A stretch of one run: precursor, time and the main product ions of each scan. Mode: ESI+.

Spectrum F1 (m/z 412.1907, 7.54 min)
mass	Height
131.052	16.03
161.130	25.20
184.113	53.71
185.111	30.27
187.038	8.91
205.141	7.64
213.061	20.10
229.087	100.00
230.091	27.73
294.123	10.18
303.058	8.91
360.752	8.65
380.683	8.14
412.189	11.71

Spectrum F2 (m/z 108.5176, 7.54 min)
mass	Height
86.007	44.82
87.006	100.00
90.904	24.13
96.011	100.00
100.013	34.47
105.013	60.35

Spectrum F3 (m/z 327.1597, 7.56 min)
mass	Height
155.084	8.97
183.084	6.86
184.076	6.86
213.056	9.76
217.035	7.12
239.066	19.79
271.069	7.39
271.108	10.55
285.108	10.55
287.243	6.86
297.115	12.40
323.236	6.86
324.951	7.39
327.159	100.00

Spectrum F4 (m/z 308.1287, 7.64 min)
mass	Height
133.063	14.65
155.064	9.63
223.116	11.30
248.056	26.78
254.083	9.63
257.065	12.55
263.106	14.22
264.111	10.04
265.092	10.04
266.074	11.71
289.067	15.48
290.124	17.15
301.884	10.46
308.124	100.00

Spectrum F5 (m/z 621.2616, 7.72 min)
mass	Height
253.144	7.14
289.949	9.20
310.105	23.01
313.137	7.78
323.077	9.52
324.082	9.05
324.126	15.71
338.102	63.18
339.107	16.82
340.117	22.06
341.125	8.57
424.129	9.20
603.245	16.19
621.263	100.00

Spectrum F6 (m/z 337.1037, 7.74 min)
mass	Height
98.983	7.02
113.131	7.75
123.119	5.57
152.074	7.26
189.105	8.23
211.114	15.26
224.230	10.89
229.034	6.29
283.011	5.81
297.117	6.05
313.088	5.81
327.103	5.81
335.127	16.94
337.101	100.00

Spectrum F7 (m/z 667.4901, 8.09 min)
mass	Height
81.031	8.29
125.056	13.42
143.067	5.26
243.171	28.56
327.164	14.60
337.093	5.79
340.113	5.53
343.221	13.42
345.241	100.00
346.244	32.89
349.141	63.67
350.151	6.05
366.122	6.18
485.187	6.05

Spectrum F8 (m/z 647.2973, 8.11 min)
mass	Height
321.146	38.75
322.150	11.05
345.239	6.23
346.244	5.96
349.142	100.00
350.146	21.84

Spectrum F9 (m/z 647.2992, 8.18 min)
mass	Height
321.146	37.04
322.150	7.52
345.242	6.77
346.243	4.98
349.142	100.00
350.144	17.96
351.150	3.38

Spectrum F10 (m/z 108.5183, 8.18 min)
mass	Height
96.012	20.74
97.519	4.82
98.513	100.00
99.013	12.23
99.531	8.52

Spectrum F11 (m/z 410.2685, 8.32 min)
mass	Height
86.025	3.88
121.028	13.79
164.073	9.36
180.065	67.82
181.068	10.94
248.128	10.47
336.111	4.04
342.210	6.50
349.137	3.81
355.139	3.65
364.137	3.73
367.155	3.65
384.660	4.92
410.268	100.00

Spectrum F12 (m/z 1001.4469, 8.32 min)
mass	Height
349.141	100.00
350.144	23.55
351.146	3.26
367.151	25.39
368.155	7.75
390.163	3.34
675.290	39.79
676.298	12.74

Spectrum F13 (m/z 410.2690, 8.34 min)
mass	Height
104.032	3.09
121.028	15.47
146.060	3.09
164.070	11.06
180.066	69.73
181.068	5.81
248.127	4.89
339.116	2.12
342.209	4.17
410.270	100.00

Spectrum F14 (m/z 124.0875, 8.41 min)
mass	Height
123.052	6.67
123.090	8.18
124.035	6.67
124.060	13.33
124.087	100.00

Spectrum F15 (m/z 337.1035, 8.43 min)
mass	Height
151.098	16.36
192.081	4.41
209.066	4.04
213.054	4.23
215.178	4.23
217.119	3.49
219.058	4.41
258.049	6.43
284.055	3.49
309.092	3.86
319.286	18.93
327.189	3.86
331.216	3.49
337.103	100.00

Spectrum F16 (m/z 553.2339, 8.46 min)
mass	Height
235.129	6.39
250.160	11.28
258.077	51.37
268.162	7.39
272.092	8.15
286.070	100.00
287.075	14.42
288.091	14.54
311.114	5.76
338.104	6.39
535.219	22.30
536.222	8.77
537.214	5.89
553.235	86.72

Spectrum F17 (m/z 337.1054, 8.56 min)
mass	Height
114.133	6.02
169.018	5.24
208.036	4.27
220.110	5.63
229.175	4.66
231.924	4.66
285.171	6.02
293.253	6.41
306.105	4.66
316.879	5.05
319.302	6.02
323.097	6.02
335.161	50.49
337.107	100.00

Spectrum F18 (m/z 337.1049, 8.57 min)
mass	Height
81.070	4.36
121.098	4.54
125.015	4.71
173.057	4.71
213.021	5.58
222.126	4.89
268.989	7.68
307.098	5.41
309.125	6.11
315.102	4.54
319.290	5.58
324.096	5.58
335.157	18.15
337.106	100.00

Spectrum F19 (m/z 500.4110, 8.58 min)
mass	Height
95.085	5.10
100.077	5.38
121.102	6.90
135.119	5.52
147.112	4.83
174.030	5.24
185.131	9.38
215.183	8.83
317.063	4.83
441.377	7.73
469.827	4.83
472.866	4.83
498.337	5.79
500.408	100.00

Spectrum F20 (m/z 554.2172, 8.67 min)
mass	Height
250.163	15.45
258.075	37.99
286.072	100.00
287.074	12.60
288.087	15.94
310.106	29.83
338.103	38.38
339.106	10.83
363.269	13.59
381.284	11.71
453.330	14.27
483.346	19.79
537.238	28.93
554.219	89.36

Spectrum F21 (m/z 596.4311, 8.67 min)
mass	Height
83.050	15.67
187.149	6.03
257.081	7.79
258.076	4.82
286.073	5.70
313.146	5.81
354.136	5.26
395.312	4.93
417.335	5.15
435.330	6.36
528.251	5.81
537.395	31.47
538.400	9.10
596.429	100.00

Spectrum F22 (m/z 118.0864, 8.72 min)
mass	Height
90.946	5.97
118.086	100.00

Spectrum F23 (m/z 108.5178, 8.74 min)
mass	Height
96.000	11.77
98.511	100.00
104.515	9.56
105.016	9.92

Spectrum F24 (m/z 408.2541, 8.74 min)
mass	Height
86.025	6.91
132.042	4.34
147.065	9.48
152.075	5.69
173.097	14.64
187.075	17.88
212.112	4.74
246.113	63.13
247.112	5.01
248.122	6.77
349.140	5.55
406.211	5.15
406.259	6.10
408.255	100.00

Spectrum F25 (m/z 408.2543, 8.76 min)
mass	Height
121.028	37.11
137.135	13.26
171.137	10.23
187.076	17.04
195.094	12.12
230.120	10.99
231.126	12.12
246.112	56.45
249.063	10.23
259.255	19.32
318.148	11.74
335.157	13.64
405.107	14.01
408.256	100.00

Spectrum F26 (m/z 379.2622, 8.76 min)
mass	Height
107.085	10.10
133.070	9.78
135.117	9.78
210.105	10.41
215.038	15.45
257.083	17.98
272.099	12.94
285.151	10.41
287.134	12.62
295.108	10.72
313.110	12.94
313.146	100.00
361.271	10.10
377.265	30.91

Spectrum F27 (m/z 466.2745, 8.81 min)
mass	Height
157.090	4.83
172.112	4.68
194.096	7.46
220.113	10.44
221.120	3.59
234.127	21.00
235.135	10.83
236.137	4.79
250.159	100.00
251.163	12.68
316.206	10.28
339.288	5.14
410.269	5.03
466.273	69.43

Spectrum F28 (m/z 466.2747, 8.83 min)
mass	Height
193.110	6.08
194.097	8.51
220.115	7.14
234.128	35.11
235.142	13.98
248.148	7.75
250.161	94.82
251.166	22.95
274.133	9.12
316.207	8.81
333.154	6.23
339.290	38.60
410.271	10.64
466.274	100.00

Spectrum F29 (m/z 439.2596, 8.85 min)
mass	Height
89.060	13.10
105.070	10.71
239.148	20.53
313.144	10.71
313.277	22.62
317.937	11.31
381.204	14.28
400.198	11.61
403.186	29.76
409.131	13.39
409.186	100.00
409.687	51.46
418.197	23.22
418.694	13.10

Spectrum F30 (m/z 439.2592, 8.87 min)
mass	Height
151.102	12.89
184.120	15.62
192.916	14.06
213.054	13.28
236.876	15.62
239.147	34.77
337.199	22.66
393.239	25.00
400.677	15.62
409.184	100.00
409.392	14.84
409.681	43.36
418.203	13.28
435.181	14.45

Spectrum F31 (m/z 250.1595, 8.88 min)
mass	Height
83.995	16.44
154.065	16.44
167.065	18.66
168.075	16.89
204.086	15.55
205.083	22.67
219.008	21.34
219.043	15.11
220.114	39.99
221.120	17.77
234.129	100.00
235.132	72.46
237.096	21.34
250.157	96.00

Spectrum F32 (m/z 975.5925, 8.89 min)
mass	Height
381.207	19.95
382.209	25.42
403.124	6.04
403.192	23.45
404.199	8.43
410.311	5.34
493.333	17.70
595.398	100.00
596.354	5.34
596.400	31.18
596.506	5.06
971.680	8.01
972.670	5.06
975.595	15.45

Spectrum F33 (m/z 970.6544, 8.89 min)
mass	Height
363.267	12.73
365.177	9.02
381.208	100.00
382.208	32.10
382.293	10.08
383.206	8.75
403.191	14.59
425.215	14.32
483.361	10.88
494.724	8.49
571.325	8.49
593.469	10.88
595.390	79.05
596.406	12.20

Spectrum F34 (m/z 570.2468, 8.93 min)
mass	Height
214.049	4.79
257.079	7.00
283.032	5.04
286.074	8.48
324.086	5.16
326.138	20.14
327.143	9.83
338.107	4.42
345.243	4.42
354.132	23.95
355.137	6.27
356.147	6.51
503.194	4.42
570.247	100.00

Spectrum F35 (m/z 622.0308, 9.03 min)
mass	Height
145.999	4.61
201.160	5.93
211.090	5.44
257.082	4.94
285.778	5.76
312.987	8.40
339.109	5.44
415.512	5.11
422.066	5.27
475.979	5.44
564.189	5.27
619.287	6.43
620.293	10.21
622.030	100.00

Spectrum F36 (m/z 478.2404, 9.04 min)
mass	Height
175.038	12.99
213.053	14.84
220.116	11.68
234.134	20.41
235.138	27.17
248.143	8.08
250.160	100.00
251.068	7.53
251.161	24.02
260.143	8.95
316.203	8.73
356.117	6.66
422.173	9.28
478.239	90.48

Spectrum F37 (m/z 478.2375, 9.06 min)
mass	Height
213.056	7.22
220.112	11.54
233.116	3.94
234.125	14.55
235.137	16.10
236.145	3.43
248.137	3.24
250.158	100.00
251.066	6.82
251.163	17.21
316.209	8.22
406.144	4.50
422.176	9.73
478.238	77.29

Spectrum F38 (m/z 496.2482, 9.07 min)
mass	Height
215.036	9.05
215.070	7.51
217.040	11.92
235.135	7.73
239.071	14.79
245.082	12.36
251.163	11.48
252.173	15.89
257.078	100.00
258.087	44.82
276.701	7.29
313.145	60.69
314.149	14.58
496.254	29.81

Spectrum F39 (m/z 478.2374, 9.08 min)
mass	Height
220.116	10.81
223.066	26.12
225.048	13.51
234.129	20.95
235.136	15.77
250.159	100.00
251.161	22.07
269.084	11.71
297.085	18.24
299.051	11.71
300.060	12.16
316.203	13.96
422.176	16.44
478.242	98.63

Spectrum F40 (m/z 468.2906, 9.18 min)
mass	Height
168.083	10.43
180.080	8.97
181.089	25.34
182.095	13.75
184.113	9.45
196.112	57.23
197.118	14.62
201.089	8.67
252.175	100.00
253.179	18.71
262.161	11.40
412.228	58.40
413.228	19.98
468.289	88.67

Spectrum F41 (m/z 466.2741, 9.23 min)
mass	Height
172.114	7.51
209.118	6.32
220.110	16.60
221.114	6.98
234.129	11.86
235.134	20.69
250.158	100.00
251.163	24.90
252.177	8.56
316.213	10.02
317.207	6.98
344.181	6.06
410.207	13.44
466.273	87.99

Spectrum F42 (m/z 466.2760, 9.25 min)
mass	Height
196.112	6.95
217.098	6.49
220.115	6.04
234.129	12.54
235.138	7.70
239.147	8.31
250.159	83.69
251.164	9.22
252.174	7.10
293.162	6.65
339.291	12.54
342.151	8.91
410.216	6.95
466.277	100.00

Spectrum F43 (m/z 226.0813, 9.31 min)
mass	Height
131.050	75.98
155.086	74.66
158.076	54.69
161.968	46.66
173.089	43.99
181.141	56.01
184.994	42.68
185.062	100.00
203.064	46.66
203.223	46.66
212.077	82.67
214.058	41.33
215.072	79.98
221.144	50.68

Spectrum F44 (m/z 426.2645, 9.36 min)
mass	Height
111.046	6.82
189.055	6.95
241.221	6.42
245.081	7.34
257.080	27.00
258.082	7.86
271.094	12.59
313.145	100.00
314.149	17.30
315.154	7.47
359.691	5.64
381.204	66.06
382.212	25.42
424.757	5.51

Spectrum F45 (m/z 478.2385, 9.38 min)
mass	Height
181.091	7.75
194.095	7.06
213.055	5.62
219.105	6.43
220.114	9.07
221.117	6.20
234.128	14.76
235.137	8.33
250.159	100.00
251.162	10.28
252.176	14.87
316.204	9.24
422.178	6.26
478.242	40.58

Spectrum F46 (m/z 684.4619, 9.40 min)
mass	Height
304.258	4.45
334.112	21.98
335.126	37.08
336.126	9.00
403.188	100.00
404.190	21.94

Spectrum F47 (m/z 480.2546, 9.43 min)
mass	Height
181.090	22.28
196.114	11.68
197.119	12.76
250.156	11.14
252.072	5.91
252.175	100.00
253.178	17.58
259.100	6.98
262.156	5.91
335.881	7.39
413.319	5.77
424.190	24.02
425.185	10.47
480.252	38.53

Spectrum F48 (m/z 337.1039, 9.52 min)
mass	Height
139.986	7.37
207.886	5.77
217.085	6.73
222.904	5.77
224.084	11.54
228.861	7.37
244.928	6.41
301.933	6.09
307.138	8.65
315.107	8.33
318.889	7.69
321.307	8.65
323.006	6.73
337.106	100.00

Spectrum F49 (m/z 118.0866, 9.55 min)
mass	Height
76.930	4.53
118.087	100.00

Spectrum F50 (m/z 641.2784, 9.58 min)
mass	Height
203.073	55.57
243.065	18.25
245.085	20.68
259.096	53.81
271.098	14.22
299.129	15.50
313.145	100.00
367.192	21.97
381.208	43.77
382.204	15.99
403.184	15.19
557.216	20.19
625.288	17.61
641.278	39.75

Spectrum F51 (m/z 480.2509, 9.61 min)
mass	Height
181.088	12.47
184.109	14.32
196.112	45.73
197.127	13.62
234.131	12.24
241.080	17.32
248.144	13.62
251.065	15.01
252.174	100.00
253.175	18.70
311.134	15.48
424.193	34.86
425.194	14.09
480.253	36.72

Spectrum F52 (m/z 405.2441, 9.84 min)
mass	Height
95.085	9.14
107.087	7.14
163.147	16.39
171.048	7.14
189.052	31.42
190.058	9.26
203.065	7.76
215.070	7.51
255.105	42.19
269.118	15.52
270.120	6.88
295.132	8.64
403.185	100.00
405.246	26.90

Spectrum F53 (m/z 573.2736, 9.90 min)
mass	Height
86.095	6.25
199.176	6.54
209.120	5.96
220.108	6.25
227.179	8.87
234.125	12.94
235.139	11.63
250.159	100.00
251.160	17.74
294.071	6.40
308.089	6.40
324.119	12.50
341.186	6.10
519.369	10.03

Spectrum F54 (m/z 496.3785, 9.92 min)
mass	Height
85.064	17.70
161.125	7.18
163.146	7.42
173.138	7.42
203.143	8.37
241.022	8.37
241.200	7.65
243.216	8.37
252.177	8.14
312.893	6.94
376.178	7.89
455.354	10.53
494.561	8.85
496.381	100.00

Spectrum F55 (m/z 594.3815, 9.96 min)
mass	Height
86.098	9.31
227.176	11.18
289.196	14.28
316.173	10.56
328.215	9.63
354.218	18.02
402.223	9.31
407.281	9.01
482.174	10.25
514.036	9.31
518.858	9.94
533.251	10.87
592.732	11.18
594.376	100.00

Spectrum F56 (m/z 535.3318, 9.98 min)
mass	Height
168.081	3.48
181.090	8.86
196.112	17.65
252.175	100.00
253.176	18.69
447.280	3.49
535.332	7.43

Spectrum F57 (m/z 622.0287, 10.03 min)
mass	Height
161.133	12.54
226.959	8.83
237.124	9.40
323.282	8.54
338.104	12.82
381.207	12.54
427.152	9.97
435.959	8.83
475.997	11.11
533.772	9.12
540.006	9.40
589.220	10.25
589.427	8.54
622.032	100.00

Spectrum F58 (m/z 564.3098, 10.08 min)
mass	Height
131.001	14.09
169.087	13.64
171.086	15.45
210.096	20.91
243.101	14.55
257.081	23.18
271.101	23.18
297.109	15.00
313.143	100.00
314.144	14.09
382.216	12.27
398.115	12.27
477.302	13.18
564.310	96.83

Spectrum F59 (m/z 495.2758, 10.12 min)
mass	Height
93.068	15.36
155.091	14.92
173.132	22.36
187.151	41.24
230.880	14.92
242.165	14.92
250.155	16.66
275.100	16.22
291.179	19.30
327.232	24.12
347.208	17.10
375.195	28.08
393.201	28.08
495.272	100.00

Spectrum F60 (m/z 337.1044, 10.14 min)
mass	Height
98.986	13.55
111.108	12.74
135.117	8.76
141.985	10.36
222.898	12.35
239.169	11.16
241.201	8.76
267.148	10.36
294.155	8.76
298.051	9.56
299.243	13.15
317.244	8.76
335.260	13.55
337.105	100.00

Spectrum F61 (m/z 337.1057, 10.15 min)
mass	Height
135.120	7.39
139.155	6.67
148.090	3.96
193.051	3.96
196.866	3.96
197.118	4.86
252.190	5.40
293.867	4.14
304.149	4.86
310.848	3.78
317.682	4.68
321.269	3.96
335.262	6.12
337.101	100.00

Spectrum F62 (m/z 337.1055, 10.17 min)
mass	Height
107.088	5.07
142.119	6.04
154.048	5.31
190.104	3.86
215.178	5.55
231.877	3.38
237.882	5.55
275.057	8.45
282.070	6.76
288.872	6.52
312.020	9.18
331.214	2.66
335.259	2.90
337.106	100.00

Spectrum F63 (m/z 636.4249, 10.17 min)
mass	Height
181.090	55.81
182.090	12.83
196.113	97.61
224.109	10.31
226.123	9.12
236.138	9.12
238.160	27.64
248.145	35.33
249.152	9.26
266.153	100.00
267.159	23.55
284.167	83.35
285.170	16.14
636.432	12.96

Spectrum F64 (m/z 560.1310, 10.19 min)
mass	Height
224.056	3.85
225.058	6.61
226.052	4.69
246.085	4.45
252.983	3.85
282.049	4.93
287.008	13.22
355.078	5.29
357.054	5.65
372.106	4.93
538.706	4.81
557.219	4.21
557.332	7.21
560.130	100.00

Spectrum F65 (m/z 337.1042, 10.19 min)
mass	Height
162.908	8.60
196.117	10.19
220.911	7.01
227.073	8.60
240.875	6.69
243.067	9.55
245.113	7.01
252.108	8.92
277.290	9.23
281.852	5.73
295.849	8.28
303.944	8.28
310.843	7.01
337.106	100.00

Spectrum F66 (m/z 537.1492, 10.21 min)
mass	Height
223.064	74.80
224.064	17.70
225.043	61.82
252.175	40.75
267.001	20.37
268.981	18.09
285.008	47.58
299.059	47.58
355.069	91.94
356.072	35.67
371.103	100.00
372.102	41.97
373.104	24.40
534.302	17.96

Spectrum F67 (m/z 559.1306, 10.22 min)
mass	Height
223.065	7.78
225.046	5.03
285.016	3.53
297.083	2.41
299.068	2.62
301.063	4.04
355.069	2.50
357.066	3.92
371.099	4.17
372.101	4.27
373.099	16.53
374.105	3.39
375.090	3.56
559.130	100.00

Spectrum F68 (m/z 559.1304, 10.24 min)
mass	Height
91.058	6.71
223.064	11.26
224.070	5.79
225.058	9.19
226.042	6.61
227.039	8.26
287.015	8.89
299.066	8.78
371.103	9.19
372.101	5.68
373.094	12.50
375.102	7.13
479.179	5.58
559.133	100.00

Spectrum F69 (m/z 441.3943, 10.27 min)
mass	Height
97.101	7.71
115.079	7.71
153.129	6.61
173.090	7.71
178.173	10.47
196.038	7.44
289.902	6.34
322.998	6.88
381.288	11.02
382.953	12.12
410.496	10.47
421.272	7.17
424.377	10.19
441.395	100.00

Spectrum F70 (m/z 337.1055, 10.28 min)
mass	Height
121.077	14.65
125.097	7.32
128.041	8.79
131.002	9.16
134.064	7.69
185.004	5.86
218.869	6.23
268.854	6.59
288.865	7.32
295.306	10.62
300.908	9.89
324.208	10.25
335.174	9.52
337.101	100.00

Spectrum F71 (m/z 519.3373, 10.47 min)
mass	Height
158.098	3.93
168.080	4.79
180.081	4.30
181.089	5.40
182.094	4.30
184.112	6.88
196.113	10.93
252.177	100.00
253.181	13.76
265.105	3.81
269.066	3.56
370.003	4.18
381.299	3.44
479.141	4.18

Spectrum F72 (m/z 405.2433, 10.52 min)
mass	Height
121.104	6.19
187.117	5.14
193.041	3.95
213.049	3.82
228.076	5.66
232.907	3.69
243.101	28.59
244.103	5.40
266.804	3.69
314.956	3.56
344.165	4.61
357.191	3.69
402.666	3.82
405.242	100.00

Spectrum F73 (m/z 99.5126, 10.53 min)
mass	Height
87.979	16.66
96.992	26.20
97.012	100.00

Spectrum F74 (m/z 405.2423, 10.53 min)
mass	Height
142.063	3.67
179.983	4.63
218.991	4.63
225.085	4.79
227.065	8.29
243.103	23.29
244.106	7.02
271.145	3.83
281.116	4.46
334.113	3.67
347.879	6.06
372.942	5.58
382.038	7.50
405.243	100.00

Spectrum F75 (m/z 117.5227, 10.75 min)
mass	Height
74.937	66.68
76.932	91.66
99.040	100.00

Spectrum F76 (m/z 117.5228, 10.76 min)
mass	Height
96.516	100.00
102.513	44.65
117.522	75.02

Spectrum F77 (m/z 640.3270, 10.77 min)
mass	Height
121.026	13.49
123.090	10.27
161.056	8.50
166.052	53.37
167.060	9.39
181.086	9.68
182.098	9.09
203.070	24.63
204.073	13.20
266.155	28.15
328.190	25.81
396.252	59.23
397.257	19.65
640.319	100.00

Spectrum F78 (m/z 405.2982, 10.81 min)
mass	Height
170.990	10.94
186.891	9.45
190.898	10.94
236.006	16.92
253.800	11.44
276.798	11.94
291.100	10.94
291.198	12.94
311.121	10.94
314.805	9.45
360.419	14.93
365.036	10.45
367.829	11.94
405.300	100.00

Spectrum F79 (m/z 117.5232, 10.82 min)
mass	Height
76.930	51.30
92.945	41.04
104.020	100.00

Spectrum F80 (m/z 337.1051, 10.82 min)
mass	Height
95.089	7.93
177.053	8.97
199.887	5.86
211.126	7.59
248.046	10.00
292.995	8.28
294.295	11.38
296.054	6.21
297.892	7.59
302.290	7.24
306.301	6.21
310.067	7.24
319.365	5.86
337.103	100.00

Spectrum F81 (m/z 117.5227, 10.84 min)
mass	Height
74.941	67.83
76.931	53.55
76.941	74.98
95.945	96.40
113.025	100.00
115.959	100.00

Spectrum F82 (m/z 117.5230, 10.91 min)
mass	Height
76.935	100.00
85.040	58.35
104.935	47.22
107.014	52.78
112.946	75.00
115.956	61.08

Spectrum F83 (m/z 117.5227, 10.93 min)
mass	Height
96.517	100.00
101.203	92.29

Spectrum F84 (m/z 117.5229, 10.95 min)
mass	Height
92.949	100.00
95.944	42.88

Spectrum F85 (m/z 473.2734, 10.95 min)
mass	Height
161.136	19.46
203.031	12.84
208.958	12.06
215.036	16.35
215.127	19.85
245.080	22.96
257.077	38.53
258.085	23.73
259.097	27.64
313.143	100.00
314.145	19.07
417.205	34.62
418.209	21.40
473.267	78.22

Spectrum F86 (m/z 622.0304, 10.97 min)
mass	Height
210.125	10.71
219.945	10.00
226.919	11.07
245.076	13.22
308.973	10.71
312.141	14.65
352.974	9.28
358.955	10.36
479.005	14.65
504.674	13.57
505.674	9.28
538.017	17.86
555.244	11.79
622.029	100.00

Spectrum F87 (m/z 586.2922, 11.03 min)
mass	Height
185.894	5.74
204.058	5.74
220.108	6.56
259.097	6.15
304.140	6.56
365.187	6.97
403.194	22.13
404.182	5.74
411.791	6.15
439.122	9.63
514.033	4.92
519.697	6.97
569.144	4.92
586.286	100.00

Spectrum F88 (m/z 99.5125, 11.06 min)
mass	Height
88.004	53.03
96.012	15.65
97.010	100.00
98.005	23.91

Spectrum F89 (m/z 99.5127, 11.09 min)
mass	Height
88.005	29.69
92.952	12.73
97.010	100.00
97.505	10.30
99.512	32.13

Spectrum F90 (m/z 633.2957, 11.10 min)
mass	Height
234.131	8.47
250.154	13.10
280.066	6.77
310.110	42.90
311.113	6.55
338.102	75.05
339.105	17.72
340.118	7.67
503.203	8.47
557.205	5.98
587.249	57.67
588.256	38.94
589.268	7.67
633.296	100.00

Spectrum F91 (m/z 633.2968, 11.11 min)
mass	Height
234.126	12.46
250.157	33.15
310.106	39.53
338.102	53.27
339.105	14.06
340.117	13.18
341.122	8.31
356.074	6.23
373.096	10.71
374.100	6.55
547.222	5.91
587.255	62.21
588.260	28.59
633.296	100.00

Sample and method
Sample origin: Citrus sinensis
Instrument: maXis 4G
Preparation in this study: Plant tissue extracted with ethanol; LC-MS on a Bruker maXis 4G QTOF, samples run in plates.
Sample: strain: Valencia; material: Roots; health: Unclassified; hlb disease rating: 2.5; genotype: rootstock: Swingle
Dataset: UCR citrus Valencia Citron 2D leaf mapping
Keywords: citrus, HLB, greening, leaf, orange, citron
